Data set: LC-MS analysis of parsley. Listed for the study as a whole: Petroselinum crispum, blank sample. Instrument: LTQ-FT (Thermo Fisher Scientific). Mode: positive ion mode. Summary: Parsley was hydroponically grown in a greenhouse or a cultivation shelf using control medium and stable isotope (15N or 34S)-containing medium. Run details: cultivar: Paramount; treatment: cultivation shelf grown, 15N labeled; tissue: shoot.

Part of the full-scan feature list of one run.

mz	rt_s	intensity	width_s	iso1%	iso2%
1354.3473	4139	2.1e4	27	43	31
1015.7602	4139	2.0e4	25	16	20
1024.7388	4142	5.9e4	25	175	-
1024.4884	4142	3.2e4	19	-	-
1020.9966	4142	2.3e4	22	116	-
1354.6830	4142	1.7e4	25	46	35
1020.7465	4142	1.7e4	19	155	-
1354.0198	4153	2.2e4	42	13	21
282.1857	4155	3.2e4	17	14	-
617.4215	4158	2.2e4	45	-	-
341.2512	4161	1.6e4	157	-	-
1015.2651	4167	2.8e4	21	14	-
1015.0155	4167	2.4e4	21	135	-
649.2819	4167	1.5e4	18	30	-
327.2718	4170	1.5e4	286	-	-
637.3081	4173	6.3e4	15	25	3
228.1961	4184	2.3e4	11	-	-
228.1960	4195	4.5e4	11	10	-
245.0811	4195	4.1e4	11	-	-
228.1960	4204	5.0e4	11	9	-
651.3227	4216	3.8e4	17	24	5
1103.5334	4227	9.8e4	23	-	-
1117.5118	4227	4.0e4	20	90	-
1103.2860	4227	3.6e4	23	-	-
1117.2621	4227	3.2e4	23	120	-
1117.0131	4227	1.8e4	23	-	-
1113.5211	4227	1.7e4	20	27	-
617.4206	4230	3.9e4	28	30	6
587.2437	4238	8.0e4	17	26	3
217.0498	4252	2.3e4	8	-	-
248.0635	4260	7.4e4	23	6	-
713.2586	4262	1.8e4	16	34	10
232.0368	4262	1.7e4	20	11	-
258.0398	4262	1.6e4	23	16	-
402.5539	4264	2.2e4	18	46	-
482.0757	4269	1.5e4	18	53	-
387.5485	4271	4.9e4	19	38	-
467.0702	4273	2.8e4	17	50	-
331.2972	4273	1.5e4	13	19	-
285.0356	4277	2.7e4	10	-	-
